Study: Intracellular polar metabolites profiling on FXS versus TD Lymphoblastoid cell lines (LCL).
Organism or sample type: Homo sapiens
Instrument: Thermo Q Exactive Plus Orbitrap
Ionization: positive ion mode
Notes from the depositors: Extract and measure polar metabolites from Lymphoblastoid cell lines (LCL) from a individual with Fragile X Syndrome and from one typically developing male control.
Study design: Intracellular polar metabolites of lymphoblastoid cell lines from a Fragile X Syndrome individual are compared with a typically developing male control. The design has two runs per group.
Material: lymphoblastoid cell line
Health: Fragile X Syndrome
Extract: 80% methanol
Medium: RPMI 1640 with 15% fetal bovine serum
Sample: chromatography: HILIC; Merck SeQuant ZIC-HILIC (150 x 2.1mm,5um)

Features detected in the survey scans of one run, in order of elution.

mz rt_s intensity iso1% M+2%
148.053 515 2.5e5 - -
339.065 515 1.3e5 - -
490.176 515 1.2e5 - -
288.075 515 6.9e4 - -
179.126 515 5.7e4 - -
235.169 515 5.2e4 - -
93.070 515 4.9e4 - -
425.044 516 2.5e5 - -
192.024 516 2.3e5 - -
106.050 516 2.0e5 - -
189.087 516 1.2e5 - -
491.157 516 1.1e5 - -
513.139 518 3.4e5 - -
131.034 518 2.6e5 - -
238.045 518 2.5e5 - -
85.029 518 2.1e5 - -
250.093 518 2.0e5 - -
548.171 518 1.8e5 - -
421.111 518 1.4e5 - -
252.083 518 1.0e5 - -
184.041 518 8.4e4 - -
219.097 518 6.5e4 - -
170.042 518 6.0e4 - -
101.035 518 5.2e4 - -
301.127 519 3.4e5 - -
98.984 519 2.3e5 - -
353.095 519 1.8e5 - -
417.143 519 1.8e5 - -
353.107 519 1.1e5 - -
284.032 519 1.0e5 - -
171.153 519 5.5e4 - -
124.043 519 5.1e4 - -
70.066 519 3.7e4 - -
166.026 521 1.7e5 - -
375.090 521 1.1e5 - -
361.089 521 9.8e4 - -
182.866 521 9.8e4 - -
331.069 521 9.1e4 - -
297.588 522 1.9e5 - -
184.681 522 7.2e4 - -
71.073 522 6.5e4 - -
184.056 524 3.4e5 - -
184.060 524 3.4e5 - -
550.205 524 2.1e5 - -
378.123 524 1.8e5 - -
309.137 524 9.3e4 - -
298.096 524 9.0e4 - -
405.095 524 7.4e4 - -
443.134 524 5.8e4 - -
401.139 525 2.0e5 - -
186.052 525 1.1e5 - -
185.292 525 9.6e4 - -
286.590 525 9.3e4 - -
203.175 525 7.4e4 - -
204.226 525 5.7e4 - -
263.049 525 5.2e4 - -
128.107 525 5.0e4 - -
578.227 526 1.9e5 - -
140.011 526 9.1e4 - -
222.112 526 8.4e4 - -
170.129 526 5.7e4 - -
88.040 528 3.0e5 - -
198.085 528 1.3e5 - -
74.024 528 5.9e4 - -
230.991 528 5.8e4 - -
361.074 529 9.1e4 - -
610.232 529 8.0e4 - -
116.034 529 6.9e4 - -
186.222 529 5.2e4 - -
261.131 529 3.7e4 - -
178.009 531 1.6e5 - -
339.080 531 8.7e4 - -
238.067 531 6.9e4 - -
272.017 531 5.4e4 - -
246.242 531 4.6e4 - -
184.104 531 3.3e4 - -
164.092 531 2.6e4 - -
87.092 532 2.4e5 - -
161.128 532 2.1e5 - -
265.079 532 1.2e5 - -
165.068 532 1.2e5 - -
228.037 532 6.5e4 - -
197.041 532 5.1e4 - -
156.080 532 3.3e4 - -
336.140 534 1.3e5 - -
358.122 534 1.2e5 - -
366.108 534 8.7e4 - -
611.102 534 7.8e4 - -
576.193 534 6.0e4 - -
158.081 534 4.1e4 - -
346.047 534 3.7e4 - -
167.013 534 3.6e4 - -
147.984 534 2.9e4 - -
198.149 534 2.4e4 - -
244.165 535 1.2e5 - -
173.021 535 7.0e4 - -
633.084 535 5.8e4 - -
472.000 535 5.5e4 - -
270.148 535 5.0e4 - -
88.087 535 4.5e4 - -
263.054 535 4.4e4 - -
302.063 535 4.2e4 - -
271.103 535 3.8e4 - -
182.118 535 3.3e4 - -
131.156 535 2.7e4 - -
450.018 536 2.6e5 - -
491.032 536 6.3e4 - -
184.055 536 5.0e4 - -
184.133 536 3.6e4 - -
238.092 538 6.7e4 - -
174.087 538 3.6e4 - -
134.081 539 6.5e4 - -
284.052 539 5.5e4 - -
198.124 539 4.7e4 - -
240.143 539 3.0e4 - -
313.175 539 2.9e4 - -
117.066 539 2.8e4 - -
172.169 539 2.8e4 - -
124.035 539 2.6e4 - -
234.025 541 7.6e4 - -
71.074 541 3.3e4 - -
146.027 541 2.7e4 - -
489.114 542 2.1e5 - -
192.032 542 9.6e4 - -
276.119 542 8.5e4 - -
343.123 542 5.6e4 - -
97.029 542 5.1e4 - -
216.014 542 5.0e4 - -
351.096 542 4.9e4 - -
267.173 542 4.1e4 - -
395.109 542 3.7e4 - -
91.030 542 3.7e4 - -
101.060 542 3.4e4 - -
147.113 542 3.3e4 - -
224.128 542 3.2e4 - -
325.043 542 3.1e4 - -
138.128 542 2.8e4 - -
154.134 542 2.8e4 - -
182.190 542 2.2e4 - -
245.113 544 2.8e5 13 -
222.116 544 9.3e4 - -
348.070 544 4.2e4 - -
508.170 544 3.0e4 - -
163.060 544 2.6e4 - -
422.035 545 3.4e5 11 -
630.072 545 3.4e5 23 -
405.009 545 2.5e5 12 -
653.146 545 1.4e5 - -
135.117 545 3.6e4 - -
325.113 545 3.6e4 - -
143.081 545 3.5e4 - -
127.039 545 3.3e4 - -
226.122 545 3.2e4 - -
140.070 545 2.6e4 - -
144.066 547 2.6e5 - -
168.065 547 1.7e5 - -
625.115 547 1.7e5 34 -
257.153 547 1.4e5 - -
289.162 547 7.6e4 - -
212.105 547 7.6e4 - -
74.072 547 6.3e4 - -
212.087 547 5.9e4 - -
205.082 547 4.0e4 - -
120.081 547 3.2e4 - -
236.149 547 2.5e4 - -
280.162 547 2.3e4 - -
324.059 548 1.7e5 - -
112.051 548 1.0e5 - -
615.154 548 7.3e4 - -
191.066 548 6.5e4 - -
260.053 548 5.2e4 - -
417.376 548 3.6e4 - -
426.990 548 3.5e4 - -
224.164 548 3.3e4 - -
198.149 548 3.3e4 - -
125.096 548 3.0e4 - -
122.060 548 2.5e4 - -
652.053 550 9.6e4 - -
268.212 550 4.0e4 - -
154.086 550 3.7e4 - -
429.278 550 2.5e4 - -
275.027 551 3.5e4 - -
138.066 551 3.0e4 - -
255.064 552 1.4e5 - -
231.097 552 1.1e5 - -
214.969 552 9.6e4 - -
165.071 552 5.0e4 - -
192.062 552 3.6e4 - -
82.014 552 3.4e4 - -
143.048 552 3.1e4 - -
279.686 554 9.3e4 - -
137.984 554 3.7e4 - -
246.243 554 3.1e4 - -
117.066 554 2.9e4 - -
126.103 554 2.8e4 - -
125.082 554 2.8e4 - -
106.065 554 2.7e4 - -
576.193 555 1.9e5 - -
381.079 555 1.8e5 - -
146.165 555 1.5e5 - -
144.927 555 7.5e4 - -
122.006 555 7.2e4 - -
162.091 555 3.4e4 - -
116.144 555 2.1e4 - -
128.954 557 2.3e5 - -
141.051 557 1.8e5 - -
349.054 557 9.3e4 - -
120.972 557 5.8e4 - -
186.944 557 4.6e4 - -
215.223 557 4.4e4 - -
112.112 557 4.0e4 - -
163.033 557 3.9e4 - -
181.031 557 3.9e4 - -
133.086 557 2.5e4 - -
125.038 558 1.3e5 - -
293.084 558 6.6e4 - -
89.108 558 6.5e4 - -
137.046 558 4.7e4 - -
185.990 558 4.3e4 - -
371.036 558 4.0e4 - -
174.124 558 2.2e4 - -
164.930 560 5.8e4 - -
89.060 560 3.1e4 - -
487.116 560 2.6e4 - -
164.008 561 6.6e4 - -
358.233 561 2.6e4 - -
142.026 563 2.9e5 - -
142.948 563 2.4e5 - -
379.915 563 9.8e4 - -
262.907 563 9.6e4 - -
183.975 563 6.3e4 - -
311.090 563 4.8e4 - -
195.088 563 2.9e4 - -
221.017 563 2.5e4 - -
130.164 564 4.6e4 - -
240.925 564 4.2e4 - -
140.143 564 3.4e4 - -
316.961 564 3.2e4 - -
236.957 564 2.6e4 - -
97.065 564 2.3e4 - -
133.076 564 2.2e4 - -
373.911 566 6.9e4 - -
221.077 566 5.8e4 - -
103.095 566 3.2e4 - -
159.157 566 3.1e4 - -
207.138 566 2.3e4 - -
357.933 567 2.5e5 17 13
414.884 567 2.3e5 - -
460.824 567 1.0e5 - -
358.876 567 6.9e4 - -
180.088 567 6.0e4 - -
130.155 567 4.8e4 - -
212.087 567 4.4e4 - -
103.956 567 4.3e4 - -
263.087 567 3.5e4 - -
97.029 567 3.4e4 - -
456.840 567 3.2e4 - -
120.081 567 2.4e4 - -
430.861 568 5.4e4 - -
400.244 568 3.7e4 - -
162.076 568 3.4e4 - -
526.431 568 2.9e4 - -
578.775 568 2.6e4 - -
177.127 568 2.3e4 - -
336.894 570 1.9e5 - -
306.095 570 4.0e4 - -
297.242 570 2.7e4 - -
498.809 570 2.5e4 - -
188.092 570 2.5e4 - -
181.122 570 2.1e4 - -
416.860 571 3.2e5 - -
461.918 571 9.4e4 - -
310.087 571 7.4e4 - -
243.026 571 5.3e4 - -
288.084 571 4.5e4 - -
140.011 571 4.5e4 - -
130.154 571 4.4e4 - -
235.913 571 3.6e4 - -
190.050 571 3.5e4 - -
500.023 571 2.9e4 - -
353.920 571 2.7e4 - -
438.842 573 2.8e5 - -
134.045 573 1.4e5 - -
433.887 573 9.4e4 - -
98.985 573 6.6e4 - -
211.096 573 4.2e4 - -
248.087 573 3.1e4 - -
214.253 573 2.7e4 - -
396.860 573 2.7e4 - -
142.050 573 2.4e4 - -
122.060 573 2.2e4 - -
357.055 574 1.1e5 - -
380.131 574 6.2e4 - -
283.019 574 4.2e4 - -
172.169 574 3.9e4 - -
218.125 574 3.3e4 - -
113.060 574 2.4e4 - -
436.866 576 9.0e4 - -
184.048 576 6.4e4 - -
415.885 576 3.3e4 - -
158.922 576 2.8e4 - -
133.086 576 2.6e4 - -
147.984 577 3.6e4 - -
120.066 577 3.1e4 - -
223.180 577 2.9e4 - -
278.881 577 2.5e4 - -
164.070 577 2.3e4 - -
104.103 579 1.0e5 - -
223.074 579 4.1e4 - -
236.164 579 3.1e4 - -
172.146 579 2.8e4 - -
261.131 579 2.8e4 - -
228.123 580 3.7e4 - -
200.165 580 2.7e4 - -
447.067 581 8.5e4 - -
293.098 581 3.6e4 - -
174.087 581 3.2e4 - -
438.378 581 2.9e4 - -
202.144 581 2.4e4 - -
529.986 583 1.3e5 - -
131.082 583 7.2e4 - -
288.253 583 2.9e4 - -
310.113 584 8.5e4 - -
324.059 584 5.7e4 - -
224.128 584 3.8e4 - -
482.405 584 3.3e4 - -
126.128 584 3.2e4 - -
134.096 584 3.0e4 - -
227.164 584 2.8e4 - -
221.017 584 2.1e4 - -
725.925 586 1.9e5 24 -
190.126 586 3.9e4 - -
161.111 586 3.2e4 - -
97.065 586 3.1e4 - -
302.196 586 3.1e4 - -
171.138 586 2.9e4 - -
273.037 587 8.4e4 - -
218.984 587 7.4e4 - -
244.033 587 6.2e4 - -
347.149 587 5.0e4 - -
575.030 587 4.2e4 - -
141.066 587 4.0e4 - -
336.105 587 3.9e4 - -
147.055 587 3.7e4 - -
212.080 587 3.4e4 - -
112.112 587 3.1e4 - -
188.005 587 3.0e4 - -
140.071 587 2.5e4 - -
212.084 589 9.6e4 - -
303.047 589 3.8e4 - -
192.062 589 3.8e4 - -
117.066 589 3.7e4 - -
383.217 589 3.4e4 - -
429.278 589 3.2e4 - -
225.196 589 2.6e4 - -
113.060 589 2.6e4 - -
546.999 590 1.6e5 26 -
553.061 590 1.5e5 - -
222.116 590 1.3e5 - -
348.070 590 9.1e4 - -
213.094 590 9.0e4 - -
551.953 590 6.1e4 - -
94.046 590 5.6e4 - -
727.925 590 4.3e4 - -
194.154 590 3.7e4 - -
141.102 590 3.7e4 - -
167.081 590 3.1e4 - -
137.096 590 3.1e4 - -
210.149 590 3.1e4 - -
179.126 590 2.5e4 - -
105.104 592 1.5e5 - -
267.173 592 5.4e4 - -
104.073 592 5.2e4 - -
586.976 592 4.8e4 - -
258.662 592 4.3e4 - -
112.040 592 4.0e4 - -
182.023 592 3.2e4 - -
212.115 592 2.5e4 - -
525.029 593 1.2e5 - -
212.105 593 9.4e4 - -
212.104 593 8.5e4 - -
258.110 593 8.3e4 - -
298.114 593 6.0e4 - -
358.233 593 4.2e4 - -
124.044 593 3.9e4 - -
574.001 593 3.8e4 - -
567.969 593 3.6e4 - -
532.973 593 3.5e4 - -
204.007 593 3.4e4 - -
151.087 593 3.4e4 - -
97.028 593 3.3e4 - -
281.099 593 3.1e4 - -
213.123 593 2.9e4 - -
104.110 594 2.1e5 - -
257.153 594 1.7e5 - -
214.099 594 1.1e5 - -
72.045 594 4.5e4 - -
215.094 594 4.3e4 - -
174.149 594 4.2e4 - -
176.143 594 3.7e4 - -
